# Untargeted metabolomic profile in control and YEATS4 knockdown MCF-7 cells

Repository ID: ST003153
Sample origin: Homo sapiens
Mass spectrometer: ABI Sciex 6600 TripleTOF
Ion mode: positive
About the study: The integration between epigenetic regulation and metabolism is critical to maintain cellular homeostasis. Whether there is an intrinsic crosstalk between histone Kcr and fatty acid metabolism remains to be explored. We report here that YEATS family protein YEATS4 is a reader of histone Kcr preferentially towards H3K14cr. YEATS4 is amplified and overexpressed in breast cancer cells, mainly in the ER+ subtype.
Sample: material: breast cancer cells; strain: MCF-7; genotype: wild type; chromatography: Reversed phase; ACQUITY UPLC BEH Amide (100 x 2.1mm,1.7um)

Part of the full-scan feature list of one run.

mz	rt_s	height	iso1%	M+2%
372.957	209	1.2e3	-	-
102.971	210	1.6e3	-	-
198.983	210	1.3e3	-	-
141.044	210	1.2e3	-	-
135.034	210	7.4e3	-	-
250.034	210	2.4e3	-	-
190.019	211	7.3e3	6	7
325.101	211	5.2e3	12	-
296.161	211	2.8e3	-	-
110.038	211	1.8e3	-	-
267.143	211	1.4e3	-	-
146.031	212	8.5e3	-	-
753.479	212	2.3e3	42	17
241.997	212	1.2e3	-	-
124.028	213	7.0e3	-	-
170.123	213	5.7e3	-	-
258.180	213	5.5e3	16	-
210.117	213	4.8e3	-	-
134.031	213	3.3e3	-	-
88.024	213	1.8e3	-	-
562.268	213	1.3e3	27	-
142.127	213	1.3e3	-	-
237.205	213	1.2e3	-	-
524.319	214	9.8e3	26	-
286.985	215	8.2e3	-	-
160.081	215	6.3e3	16	-
283.126	215	5.1e3	-	-
666.461	215	3.5e3	33	-
82.054	215	1.5e3	-	-
144.070	216	7.5e3	-	-
265.114	216	7.3e3	-	-
284.109	216	3.1e3	-	-
266.099	216	2.8e3	-	-
148.064	216	2.6e3	-	-
261.118	216	2.3e3	-	-
385.289	216	1.2e3	32	-
347.010	217	8.0e3	-	-
241.008	217	7.9e3	8	-
189.013	217	3.8e3	-	-
191.055	217	2.4e3	-	-
154.040	217	1.8e3	-	-
263.149	218	5.7e3	13	-
496.285	218	3.7e3	-	-
361.286	218	1.5e3	31	-
621.327	218	1.3e3	40	-
459.026	218	1.2e3	-	-
316.998	218	7.9e3	-	-
229.106	218	3.3e3	-	-
526.336	218	2.9e3	29	-
414.348	218	1.8e3	-	-
339.301	219	7.9e3	24	-
526.332	219	3.0e3	29	-
169.139	219	1.9e3	-	-
253.128	220	4.0e3	19	-
599.344	220	3.0e3	38	-
419.246	220	2.6e3	-	-
307.057	220	2.0e3	-	-
120.084	220	1.7e3	-	-
637.291	220	1.6e3	-	-
119.076	220	1.0e4	-	-
437.051	220	7.1e3	25	67
238.002	220	7.0e3	11	32
328.038	220	3.5e3	-	-
141.014	220	3.3e3	-	-
350.021	220	2.7e3	16	-
459.032	220	2.1e3	-	-
281.029	220	2.0e3	-	-
137.019	220	2.0e3	-	-
183.027	220	1.5e3	-	-
638.428	220	1.3e3	54	-
275.134	220	1.3e3	-	-
565.032	220	1.2e3	37	-
298.027	221	8.3e3	16	38
223.115	221	6.3e3	12	-
279.031	221	5.7e3	-	-
117.060	221	4.3e3	-	-
158.122	221	4.0e3	-	-
245.067	221	3.7e3	-	-
285.061	221	2.7e3	-	-
206.089	221	2.4e3	-	-
456.023	221	2.1e3	-	-
91.057	221	2.1e3	-	-
426.010	221	2.0e3	-	-
282.048	221	2.0e3	-	-
292.505	221	1.2e3	54	-
225.077	222	1.1e4	12	7
351.197	222	3.7e3	-	-
320.008	222	1.8e3	-	-
233.157	222	1.6e3	-	-
124.091	222	8.5e3	-	-
535.018	222	1.6e3	-	-
245.430	223	4.1e3	-	-
371.330	223	2.4e3	-	-
313.284	223	2.2e3	-	-
85.031	223	1.8e3	-	-
323.015	223	1.7e3	18	-
209.086	223	1.7e3	-	-
498.299	223	1.3e3	51	-
344.157	223	1.3e3	-	-
273.058	224	8.1e3	-	-
